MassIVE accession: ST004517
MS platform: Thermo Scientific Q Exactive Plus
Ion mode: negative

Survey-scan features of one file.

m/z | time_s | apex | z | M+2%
915.5462 | 734 | 1.7e5 | 1 | 36
491.3019 | 734 | 1.6e5 | - | -
485.3126 | 734 | 1.6e5 | - | -
869.5371 | 734 | 1.5e5 | - | -
93.1751 | 734 | 1.5e5 | - | -
453.5950 | 734 | 1.4e5 | - | -
527.3245 | 734 | 1.4e5 | - | -
505.2582 | 734 | 1.3e5 | - | -
311.1693 | 734 | 1.2e5 | - | -
510.3159 | 734 | 1.2e5 | - | -
553.3207 | 734 | 1.2e5 | - | -
491.2857 | 734 | 1.2e5 | - | -
607.3492 | 734 | 1.1e5 | - | -
594.2159 | 734 | 1.0e5 | - | -
548.2090 | 734 | 1.0e5 | 1 | -
411.2398 | 734 | 9.9e4 | - | -
468.3053 | 734 | 9.8e4 | - | -
409.2366 | 734 | 9.8e4 | - | -
118.9268 | 734 | 9.5e4 | - | -
601.3259 | 734 | 9.4e4 | - | -
553.2113 | 735 | 3.5e5 | - | -
466.3083 | 735 | 3.1e5 | - | -
531.3177 | 735 | 2.7e5 | - | -
84.0077 | 735 | 2.2e5 | - | -
555.2112 | 735 | 1.5e5 | - | -
389.2698 | 735 | 1.1e5 | - | -
856.6449 | 736 | 6.3e5 | - | -
120.0125 | 736 | 1.3e5 | - | -
417.0536 | 736 | 1.2e5 | - | -
307.1921 | 736 | 1.2e5 | - | -
465.3224 | 737 | 6.4e5 | - | -
285.2075 | 738 | 8.3e5 | - | -
371.0776 | 738 | 7.7e5 | - | -
637.1567 | 738 | 6.8e5 | 1 | -
360.2761 | 738 | 5.5e5 | - | -
382.2063 | 738 | 3.3e5 | 1 | -
1037.5732 | 738 | 3.0e5 | - | -
514.2785 | 738 | 2.5e5 | - | -
499.2377 | 738 | 2.1e5 | - | -
543.2561 | 738 | 1.3e5 | - | -
497.2587 | 738 | 1.2e5 | - | -
465.3050 | 738 | 7.6e5 | - | -
481.3539 | 738 | 7.4e5 | 1 | -
257.1763 | 738 | 1.7e5 | - | -
431.1716 | 738 | 1.5e5 | - | -
529.2849 | 739 | 9.3e5 | 1 | -
315.2544 | 739 | 7.6e5 | 1 | -
821.5798 | 739 | 6.3e5 | 1 | -
599.3211 | 739 | 6.0e5 | 1 | -
557.3150 | 739 | 4.6e5 | 1 | -
187.9421 | 739 | 3.1e5 | - | -
311.2235 | 739 | 2.7e5 | - | -
117.9287 | 739 | 2.6e5 | - | -
134.8652 | 739 | 2.0e5 | - | -
232.9318 | 739 | 1.7e5 | - | -
481.3184 | 739 | 1.4e5 | - | -
423.2758 | 739 | 1.4e5 | 1 | -
537.3444 | 739 | 1.3e5 | - | -
797.5836 | 739 | 1.3e5 | - | -
469.3181 | 739 | 1.1e5 | 1 | -
404.2477 | 739 | 1.1e5 | - | -
136.8633 | 739 | 9.7e4 | - | -
843.6852 | 740 | 9.9e5 | 1 | -
805.5842 | 740 | 8.4e5 | 1 | -
87.0668 | 740 | 8.3e5 | - | -
537.2166 | 740 | 5.1e5 | 1 | 24
427.2623 | 740 | 4.9e5 | 1 | 35
514.3388 | 740 | 4.1e5 | 1 | -
389.2008 | 740 | 3.1e5 | - | -
571.2947 | 740 | 3.1e5 | 1 | -
509.3125 | 740 | 2.1e5 | - | -
395.2111 | 740 | 2.1e5 | - | -
109.3241 | 740 | 2.0e5 | - | -
417.2654 | 740 | 2.0e5 | - | -
487.3195 | 740 | 1.9e5 | 1 | -
521.3492 | 740 | 1.3e5 | - | -
578.2190 | 740 | 1.3e5 | - | -
537.3264 | 740 | 1.1e5 | - | -
463.2712 | 740 | 9.5e4 | - | -
727.1890 | 741 | 3.3e5 | 1 | -
313.2390 | 741 | 2.8e5 | - | -
449.3278 | 741 | 2.1e5 | 1 | -
353.0836 | 741 | 1.6e5 | - | -
317.1432 | 741 | 1.0e5 | - | -
146.9661 | 741 | 9.6e5 | - | -
297.1712 | 741 | 6.1e5 | - | -
571.0860 | 741 | 3.1e5 | 1 | -
370.2062 | 741 | 1.8e5 | - | -
327.2183 | 741 | 1.7e5 | - | -
409.3440 | 741 | 9.6e4 | - | -
89.0245 | 742 | 1.1e6 | - | -
583.2930 | 742 | 1.9e5 | - | -
523.3285 | 742 | 1.0e5 | - | -
536.3600 | 743 | 2.7e5 | 1 | -
160.8422 | 743 | 1.7e5 | - | -
477.3228 | 743 | 1.8e5 | 1 | -
462.2329 | 743 | 9.9e4 | - | -
759.3109 | 743 | 9.4e4 | 1 | -
379.0767 | 744 | 4.7e5 | - | -
637.1570 | 744 | 3.7e5 | 1 | -
661.1183 | 744 | 3.5e5 | 1 | -
1185.4816 | 744 | 2.2e5 | 1 | -
378.1929 | 744 | 2.1e5 | 1 | -
417.2322 | 744 | 1.8e5 | 1 | -
693.0555 | 744 | 1.7e5 | 1 | -
464.0930 | 744 | 1.4e5 | - | -
656.1261 | 744 | 1.2e5 | - | -
442.0724 | 744 | 1.0e5 | - | -
589.3042 | 744 | 1.0e5 | - | -
999.6463 | 744 | 1.0e5 | 1 | -
356.1722 | 744 | 9.7e4 | - | -
613.3012 | 744 | 8.1e5 | 1 | 7
654.3151 | 744 | 6.7e5 | 1 | 8
676.3358 | 744 | 5.3e5 | 1 | 9
377.2105 | 744 | 5.3e5 | 1 | -
447.0841 | 744 | 3.7e5 | - | -
479.3023 | 744 | 3.2e5 | 1 | -
540.3374 | 744 | 3.0e5 | 1 | -
1183.6699 | 744 | 2.4e5 | 1 | -
691.2443 | 744 | 1.9e5 | 1 | 24
627.2963 | 744 | 1.7e5 | 1 | 39
485.2703 | 744 | 1.7e5 | 1 | -
429.2324 | 744 | 1.4e5 | - | -
486.0952 | 744 | 1.3e5 | - | -
681.1830 | 744 | 1.2e5 | - | -
637.3250 | 744 | 1.1e5 | - | -
331.2495 | 744 | 9.8e4 | - | -
676.2978 | 744 | 9.7e4 | - | -
1043.7114 | 744 | 9.5e4 | 1 | -
607.1103 | 744 | 9.4e4 | - | -
554.3494 | 745 | 5.0e5 | 1 | 8
538.3216 | 745 | 3.9e5 | 1 | -
533.3492 | 745 | 2.8e5 | - | -
585.4023 | 745 | 2.7e5 | 1 | -
633.4016 | 745 | 2.7e5 | 1 | -
465.3226 | 745 | 2.3e5 | 1 | -
487.3437 | 745 | 2.3e5 | - | -
257.1764 | 745 | 2.1e5 | - | -
727.1888 | 746 | 5.1e5 | 1 | -
1035.4134 | 746 | 1.8e5 | - | -
700.1534 | 746 | 1.5e5 | - | -
1079.4207 | 746 | 1.3e5 | - | -
1123.4477 | 746 | 1.0e5 | 1 | -
443.0891 | 746 | 1.0e6 | 1 | -
631.3429 | 746 | 5.0e5 | 1 | -
506.0850 | 746 | 4.2e5 | - | -
771.2375 | 746 | 3.4e5 | 1 | -
815.2649 | 746 | 3.2e5 | - | -
859.3175 | 746 | 3.1e5 | 1 | -
903.3463 | 746 | 2.6e5 | 1 | 17
947.3572 | 746 | 2.5e5 | 1 | -
991.3852 | 746 | 1.8e5 | 1 | -
520.3652 | 746 | 1.8e5 | - | -
528.1059 | 746 | 1.7e5 | - | -
411.2158 | 746 | 1.6e5 | - | -
722.1734 | 746 | 1.4e5 | - | -
511.2746 | 746 | 1.4e5 | - | -
490.3544 | 746 | 1.1e5 | - | -
651.1360 | 746 | 1.1e5 | - | -
287.2233 | 746 | 1.0e5 | - | -
463.3072 | 746 | 9.6e4 | 1 | -
513.2900 | 747 | 7.6e5 | 1 | -
235.9265 | 747 | 1.0e5 | - | -
279.1094 | 748 | 1.0e6 | - | -
305.1763 | 748 | 4.2e5 | 1 | -
351.1818 | 748 | 2.4e5 | - | -
191.1081 | 748 | 2.0e5 | - | -
450.2902 | 748 | 1.5e5 | - | -
402.2866 | 748 | 1.2e5 | - | -
233.1038 | 748 | 9.7e4 | - | -
417.0961 | 748 | 8.6e5 | 1 | -
611.3808 | 748 | 3.0e5 | 1 | -
449.3279 | 748 | 1.8e5 | 1 | -
507.3339 | 748 | 1.1e5 | 1 | -
513.3266 | 748 | 9.8e4 | - | -
311.2234 | 749 | 1.1e6 | 1 | 2
215.1657 | 749 | 6.2e5 | - | -
441.2865 | 749 | 1.8e5 | 1 | -
487.3437 | 750 | 1.1e6 | 1 | -
481.3180 | 750 | 7.0e5 | 1 | -
533.3494 | 750 | 6.9e5 | 1 | -
101.9810 | 750 | 4.4e5 | - | -
554.3495 | 750 | 2.9e5 | - | -
239.1658 | 750 | 1.9e5 | - | -
555.3326 | 750 | 1.4e5 | 1 | -
520.3284 | 750 | 1.0e5 | - | -
433.2602 | 750 | 4.0e5 | 1 | -
395.2446 | 750 | 2.3e5 | - | -
124.0017 | 750 | 1.9e5 | - | -
408.1859 | 750 | 1.7e5 | - | -
328.2322 | 750 | 1.2e5 | - | -
565.3384 | 750 | 1.1e5 | 1 | -
462.3233 | 750 | 9.7e4 | - | -
313.2391 | 751 | 1.1e6 | 1 | -
309.2078 | 751 | 7.0e5 | 1 | -
327.0880 | 751 | 3.2e5 | 1 | -
401.3028 | 751 | 2.5e5 | - | -
352.2630 | 751 | 1.7e5 | - | -
102.9489 | 751 | 1.1e5 | - | -
191.0078 | 751 | 1.0e5 | - | -
457.2580 | 752 | 4.7e5 | 1 | -
447.3123 | 752 | 2.5e5 | 1 | -
155.8744 | 752 | 2.2e5 | - | -
474.2867 | 752 | 2.2e5 | - | -
535.2011 | 752 | 1.7e5 | - | -
157.8723 | 752 | 1.1e5 | - | -
309.1714 | 752 | 9.5e4 | - | -
293.2128 | 752 | 9.4e4 | - | -
540.3374 | 753 | 7.1e5 | 1 | -
535.3652 | 753 | 1.8e5 | - | -
479.3023 | 753 | 1.7e5 | - | -
421.0911 | 753 | 1.3e5 | - | -
359.2267 | 753 | 1.2e5 | - | -
479.2480 | 753 | 4.4e5 | 1 | -
811.4215 | 753 | 2.7e5 | 1 | -
583.2573 | 753 | 2.5e5 | - | -
501.3233 | 753 | 1.5e5 | 1 | -
533.3113 | 754 | 1.5e5 | 1 | -
481.3541 | 755 | 1.1e6 | 1 | -
446.2377 | 755 | 7.1e5 | 1 | -
511.0966 | 755 | 3.4e5 | - | -
570.0975 | 755 | 2.2e5 | - | -
528.1060 | 755 | 1.9e5 | - | -
447.0841 | 755 | 1.9e5 | - | -
89.0245 | 756 | 9.6e5 | - | -
443.0891 | 756 | 9.6e5 | 1 | -
513.2899 | 756 | 7.3e5 | 1 | -
507.1021 | 756 | 7.2e5 | 1 | -
476.3022 | 756 | 7.2e5 | 1 | -
425.1189 | 756 | 5.2e5 | - | -
537.2170 | 756 | 5.1e5 | 1 | 20
499.3107 | 756 | 4.1e5 | 1 | -
506.0850 | 756 | 3.0e5 | - | -
415.3182 | 756 | 2.6e5 | - | -
537.3263 | 756 | 2.0e5 | 1 | -
691.4075 | 756 | 1.9e5 | - | -
527.2609 | 756 | 1.7e5 | - | -
407.3285 | 756 | 1.6e5 | - | -
498.2833 | 756 | 1.2e5 | - | -
543.2581 | 756 | 1.1e5 | - | -
521.3132 | 756 | 1.0e5 | - | -
241.1814 | 756 | 9.4e4 | - | -
309.2077 | 756 | 8.4e5 | 1 | -
385.0934 | 756 | 7.0e5 | 1 | -
313.2390 | 756 | 7.0e5 | - | -
287.2233 | 756 | 6.5e5 | 1 | -
467.3015 | 756 | 3.8e5 | 1 | -
803.5686 | 756 | 2.3e5 | - | -
361.0395 | 756 | 1.8e5 | - | -
513.3264 | 756 | 1.8e5 | - | -
449.2916 | 756 | 1.7e5 | - | -
421.2965 | 756 | 1.3e5 | - | -
557.3160 | 756 | 1.1e5 | - | -
523.3283 | 756 | 9.4e4 | - | -
345.2109 | 757 | 8.9e5 | 1 | -
420.2509 | 757 | 6.9e5 | 1 | -
479.3383 | 757 | 5.1e5 | 1 | -
535.2008 | 757 | 4.2e5 | 1 | -
343.1955 | 757 | 1.5e5 | - | -
474.2863 | 757 | 1.4e5 | - | -
463.3073 | 757 | 1.4e5 | 1 | -
343.2129 | 757 | 1.3e5 | - | -
374.2452 | 757 | 1.2e5 | - | -
535.3105 | 757 | 1.1e5 | - | -
437.2419 | 757 | 1.1e5 | - | -
525.2450 | 757 | 1.1e5 | - | -
491.3383 | 758 | 1.2e5 | - | -
659.3805 | 758 | 1.1e5 | - | -
481.1084 | 759 | 7.1e5 | 1 | -
339.0878 | 759 | 1.4e5 | - | -
660.3220 | 759 | 1.2e5 | 1 | -
435.3336 | 759 | 1.2e5 | - | -
425.1495 | 760 | 8.2e5 | 1 | 11
467.2478 | 760 | 7.5e5 | 1 | -
464.1603 | 760 | 6.5e5 | 1 | 9
497.2951 | 760 | 2.9e5 | 1 | -
361.1331 | 760 | 2.3e5 | 1 | -
442.1395 | 760 | 1.9e5 | 1 | -
379.1439 | 760 | 1.1e5 | - | -
431.1845 | 760 | 1.1e5 | - | -
1075.5558 | 760 | 9.4e4 | 1 | -
195.1393 | 760 | 3.0e5 | - | -
481.2636 | 761 | 6.1e5 | 1 | -
446.2377 | 761 | 4.7e5 | 1 | -
424.2474 | 761 | 2.0e5 | - | -
487.3438 | 761 | 1.2e5 | 1 | -
349.1664 | 761 | 1.1e5 | - | -
157.8724 | 761 | 1.1e5 | - | -
425.1189 | 762 | 4.5e5 | 1 | -
155.8744 | 762 | 1.8e5 | - | -
571.1147 | 762 | 3.2e5 | 1 | -
721.3662 | 762 | 9.9e4 | 1 | -
124.0017 | 763 | 6.0e5 | - | -
319.1920 | 763 | 5.7e5 | 1 | -
146.9389 | 763 | 5.2e5 | - | -
481.1087 | 763 | 3.8e5 | - | -
191.0078 | 763 | 2.6e5 | - | -
168.9870 | 763 | 2.5e5 | - | -
485.3280 | 763 | 1.7e5 | 1 | -
461.1023 | 763 | 1.0e5 | - | -
566.1251 | 763 | 9.5e4 | - | -
190.9288 | 763 | 9.3e5 | - | -
449.1745 | 763 | 7.2e5 | 1 | 28
787.4210 | 763 | 2.9e5 | 1 | -
365.1974 | 763 | 2.3e5 | - | -
287.2234 | 763 | 2.0e5 | - | -
271.1922 | 763 | 1.6e5 | - | -
129.9759 | 763 | 1.5e5 | - | -
660.4182 | 763 | 1.3e5 | 1 | -
283.1920 | 763 | 1.1e5 | - | -
575.1095 | 763 | 1.1e5 | - | -
396.2395 | 763 | 9.8e4 | - | -
374.2369 | 763 | 9.4e4 | - | -
507.1018 | 764 | 1.1e6 | 1 | -
345.2111 | 764 | 8.7e5 | 1 | -
84.0092 | 764 | 8.2e5 | 1 | -
420.2375 | 764 | 7.8e5 | 1 | -
498.2142 | 764 | 7.6e5 | 1 | -
349.2156 | 764 | 5.0e5 | 1 | 25
534.3445 | 764 | 3.6e5 | 1 | -
84.0078 | 764 | 3.5e5 | 1 | -
363.2184 | 764 | 3.4e5 | - | -
413.1638 | 764 | 3.3e5 | - | -
627.4849 | 764 | 3.1e5 | - | -
474.2633 | 764 | 2.8e5 | - | -
384.2762 | 764 | 2.8e5 | 1 | -
476.1935 | 764 | 2.7e5 | 1 | -
511.0967 | 764 | 2.2e5 | 1 | -
423.2875 | 764 | 1.8e5 | - | -
497.1037 | 764 | 1.7e5 | - | -
485.1035 | 764 | 1.5e5 | - | -
430.2276 | 764 | 1.3e5 | - | -
452.1745 | 764 | 1.3e5 | - | -
401.2663 | 764 | 1.2e5 | - | -
335.2218 | 764 | 9.4e4 | - | -
481.3543 | 765 | 7.6e5 | 1 | -
495.3336 | 765 | 7.2e5 | 1 | -
1059.5810 | 765 | 4.3e5 | 1 | -
499.3108 | 765 | 2.0e5 | 1 | -
293.1762 | 765 | 1.9e5 | 1 | -
929.5303 | 765 | 1.4e5 | - | -
285.2077 | 765 | 1.3e5 | - | -
489.1313 | 766 | 6.7e5 | - | -
545.1213 | 766 | 5.0e5 | 1 | -
562.3159 | 766 | 4.8e5 | 1 | -
495.2795 | 766 | 3.1e5 | 1 | -
528.1423 | 766 | 2.3e5 | - | -
522.3269 | 766 | 2.2e5 | - | -
224.0933 | 766 | 2.0e5 | - | -
271.1380 | 766 | 1.5e5 | - | -
433.2601 | 767 | 4.5e5 | 1 | -
331.1921 | 767 | 2.2e5 | 1 | -
360.2585 | 767 | 1.9e5 | - | -
387.2545 | 767 | 1.3e5 | - | -
449.3281 | 767 | 2.5e5 | 1 | -
829.2236 | 767 | 1.6e5 | 1 | -
393.2501 | 767 | 1.2e5 | - | -
407.3283 | 768 | 7.0e5 | 1 | -
447.3120 | 768 | 5.4e5 | 1 | -
341.1033 | 768 | 3.2e5 | - | -
215.1655 | 768 | 3.1e5 | - | -
635.1267 | 768 | 2.2e5 | 1 | -
763.1508 | 768 | 1.3e5 | - | -
406.2637 | 768 | 7.4e5 | 1 | -
493.3179 | 768 | 4.1e5 | 1 | -
410.2010 | 768 | 4.1e5 | 1 | -
417.2650 | 768 | 1.8e5 | - | -
541.2849 | 768 | 1.3e5 | - | -
247.1377 | 768 | 1.2e5 | - | -
467.3380 | 769 | 2.0e5 | - | -
431.3284 | 769 | 9.8e4 | 1 | -
573.1819 | 769 | 9.4e4 | - | -
535.3105 | 770 | 7.6e5 | 1 | -
525.3262 | 770 | 1.3e5 | 1 | -
490.3544 | 770 | 1.2e5 | - | -
528.1422 | 770 | 6.1e5 | 1 | -
506.1214 | 770 | 3.1e5 | 1 | -
540.3006 | 770 | 2.2e5 | 1 | -
266.1039 | 770 | 1.9e5 | - | -
315.2546 | 770 | 1.8e5 | - | -
540.2651 | 770 | 1.8e5 | 1 | -
557.1185 | 770 | 1.1e5 | - | -
525.1147 | 770 | 1.1e5 | - | -
639.4121 | 771 | 8.8e5 | 1 | 8
389.2702 | 771 | 2.8e5 | 1 | -
575.1092 | 771 | 2.5e5 | 1 | -
497.2951 | 771 | 2.1e5 | 1 | -
460.2534 | 771 | 2.1e5 | 1 | -
408.2525 | 771 | 1.9e5 | 1 | -
430.2275 | 771 | 1.3e5 | - | -
457.2580 | 771 | 1.3e5 | - | -
614.1200 | 771 | 1.0e5 | - | -
571.1142 | 772 | 4.6e5 | 1 | -
419.2809 | 772 | 2.8e5 | 1 | -
120.0125 | 772 | 2.2e5 | - | -
463.3071 | 772 | 2.2e5 | 1 | -
239.1657 | 772 | 1.9e5 | - | -
549.1164 | 772 | 1.4e5 | - | -
375.1852 | 772 | 1.4e5 | - | -
300.1245 | 772 | 1.2e5 | - | -
